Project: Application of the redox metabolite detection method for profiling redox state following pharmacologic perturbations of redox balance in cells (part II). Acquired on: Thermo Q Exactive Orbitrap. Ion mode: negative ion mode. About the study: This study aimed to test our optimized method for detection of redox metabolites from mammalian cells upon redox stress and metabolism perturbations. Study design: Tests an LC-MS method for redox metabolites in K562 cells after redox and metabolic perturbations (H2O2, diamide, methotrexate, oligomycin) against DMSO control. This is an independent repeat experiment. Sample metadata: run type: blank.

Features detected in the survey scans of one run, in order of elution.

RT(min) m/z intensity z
4.42 197.155 1.5e4 -
4.42 314.886 1.4e4 -
4.46 139.077 2.1e4 -
4.46 316.141 1.8e4 -
4.46 125.036 1.7e4 -
4.46 398.862 1.7e4 -
4.46 239.093 1.5e4 -
4.46 434.843 1.5e4 -
4.49 160.052 2.5e4 -
4.49 355.098 2.3e4 -
4.49 464.992 2.1e4 -
4.49 250.948 2.0e4 -
4.49 270.252 2.0e4 -
4.49 93.019 1.9e4 -
4.49 293.195 1.8e4 -
4.49 144.067 1.7e4 -
4.49 164.035 1.7e4 -
4.49 367.359 1.7e4 -
4.49 229.072 1.5e4 -
4.49 305.995 1.4e4 -
4.53 108.046 3.3e4 -
4.53 116.035 2.4e4 -
4.53 140.035 2.3e4 -
4.53 224.878 2.3e4 -
4.53 257.239 2.3e4 -
4.53 228.161 2.2e4 -
4.53 156.057 2.2e4 -
4.53 337.185 1.5e4 -
4.53 245.104 1.5e4 -
4.53 294.896 1.5e4 -
4.53 523.940 1.5e4 -
4.56 159.103 3.1e4 -
4.56 151.051 2.9e4 -
4.56 125.061 2.5e4 -
4.56 436.860 2.2e4 -
4.56 265.164 2.1e4 -
4.56 149.995 1.8e4 -
4.56 313.239 1.8e4 -
4.56 189.078 1.8e4 -
4.56 167.108 1.7e4 -
4.56 288.887 1.6e4 -
4.56 275.013 1.6e4 -
4.56 466.988 1.4e4 -
4.60 162.067 3.1e4 -
4.60 127.040 3.0e4 -
4.60 105.989 2.7e4 -
4.60 145.087 2.7e4 -
4.60 152.072 2.5e4 -
4.60 269.212 2.4e4 -
4.60 280.904 2.2e4 -
4.60 225.161 2.2e4 -
4.60 80.012 2.1e4 -
4.60 164.002 2.0e4 -
4.60 241.910 1.9e4 -
4.60 132.057 1.9e4 -
4.60 298.247 1.8e4 -
4.60 445.318 1.7e4 -
4.60 227.166 1.5e4 -
4.60 406.903 1.5e4 -
4.64 154.015 3.2e4 -
4.64 161.009 3.2e4 -
4.64 140.072 2.6e4 -
4.64 227.093 2.6e4 -
4.64 151.077 2.5e4 -
4.64 167.054 2.0e4 -
4.64 93.018 2.0e4 -
4.64 250.948 1.9e4 -
4.64 213.143 1.9e4 -
4.64 313.015 1.7e4 -
4.64 267.161 1.7e4 -
4.64 281.903 1.6e4 -
4.64 327.985 1.6e4 -
4.64 505.209 1.5e4 -
4.67 135.057 2.7e4 -
4.67 126.020 2.5e4 -
4.67 315.255 2.3e4 -
4.67 273.917 2.1e4 -
4.67 298.047 1.7e4 -
4.67 262.153 1.7e4 -
4.67 329.234 1.6e4 -
4.67 252.091 1.4e4 -
4.71 224.916 2.7e4 -
4.71 224.166 2.6e4 -
4.71 92.025 2.3e4 -
4.71 242.104 2.3e4 -
4.71 235.182 2.2e4 -
4.71 158.082 2.2e4 -
4.71 223.109 2.0e4 -
4.71 353.201 1.6e4 -
4.71 314.886 1.4e4 -
4.75 240.144 2.8e4 -
4.75 143.035 2.5e4 -
4.75 209.091 2.4e4 -
4.75 197.155 2.2e4 -
4.75 227.166 2.1e4 -
4.78 136.040 3.0e4 -
4.78 121.066 2.7e4 -
4.78 127.040 2.3e4 -
4.78 162.067 2.0e4 -
4.78 295.138 1.9e4 -
4.78 215.129 1.8e4 -
4.78 227.093 1.5e4 -
4.82 123.056 3.5e4 -
4.82 107.934 3.2e4 -
4.82 111.045 2.7e4 -
4.82 173.046 2.7e4 -
4.82 126.945 2.3e4 -
4.82 426.861 2.2e4 -
4.82 392.866 1.6e4 -
4.82 133.041 1.6e4 -
4.82 221.182 1.6e4 -
4.84 245.039 2.0e4 -
4.86 192.103 2.6e4 -
4.86 169.016 2.2e4 -
4.86 215.093 2.0e4 -
4.86 221.082 1.9e4 -
4.86 91.030 1.9e4 -
4.86 247.171 1.5e4 -
4.86 311.223 1.5e4 -
4.86 254.919 1.5e4 -
4.89 327.985 2.0e4 -
4.89 255.124 1.9e4 -
4.89 273.917 1.8e4 -
4.89 254.104 1.8e4 -
4.89 243.160 1.6e4 -
4.89 229.145 1.5e4 -
4.89 351.162 1.4e4 -
4.91 265.164 1.7e4 -
4.93 86.025 2.7e4 -
4.93 409.167 2.7e4 -
4.93 207.103 2.4e4 -
4.93 154.943 2.2e4 -
4.93 235.182 2.2e4 -
4.93 398.022 2.0e4 -
4.93 108.045 2.0e4 -
4.93 251.165 1.8e4 -
4.93 309.280 1.7e4 -
4.93 376.862 1.6e4 -
4.93 254.076 1.5e4 -
4.93 243.180 1.5e4 -
4.93 466.988 1.5e4 -
4.93 178.992 1.5e4 -
4.97 213.077 2.6e4 -
4.97 236.174 2.4e4 -
4.97 242.221 2.4e4 -
4.97 130.041 2.3e4 -
4.97 224.916 2.1e4 -
4.97 228.161 1.7e4 -
4.97 431.031 1.5e4 -
4.97 241.181 1.5e4 -
4.97 490.875 1.5e4 -
5.00 189.078 2.5e4 -
5.00 125.061 2.3e4 -
5.00 267.161 2.3e4 -
5.00 194.940 2.0e4 -
5.00 198.990 1.9e4 -
5.00 174.041 1.6e4 -
5.04 114.056 2.9e4 -
5.04 260.929 2.9e4 -
5.04 151.077 2.3e4 -
5.04 259.107 2.3e4 -
5.07 126.020 2.2e4 -
5.07 134.036 2.1e4 -
5.07 180.989 2.1e4 -
5.07 229.145 1.9e4 -
5.07 243.160 1.7e4 -
5.07 190.062 1.5e4 -
5.11 143.035 2.9e4 -
5.11 156.067 2.8e4 -
5.11 309.174 2.8e4 -
5.11 213.143 2.6e4 -
5.11 152.072 2.5e4 -
5.11 436.860 2.4e4 -
5.11 158.072 2.3e4 -
5.11 123.009 1.9e4 -
5.11 445.318 1.7e4 -
5.11 378.874 1.6e4 -
5.15 201.113 3.3e4 -
5.15 124.040 2.4e4 -
5.15 248.928 2.0e4 -
5.15 246.898 1.7e4 -
5.15 251.032 1.6e4 -
5.15 423.234 1.6e4 -
5.15 464.991 1.6e4 -
5.15 126.945 1.5e4 -
5.18 80.012 2.6e4 -
5.18 381.204 2.4e4 -
5.18 221.182 2.0e4 -
5.18 282.911 1.9e4 -
5.18 177.129 1.9e4 -
5.18 371.966 1.6e4 -
5.18 295.207 1.6e4 -
5.18 251.165 1.5e4 -
5.18 257.240 1.5e4 -
5.18 406.903 1.5e4 -
5.18 165.067 1.5e4 -
5.18 223.109 1.4e4 -
5.22 191.108 2.8e4 -
5.22 224.166 2.7e4 -
5.22 250.948 2.6e4 -
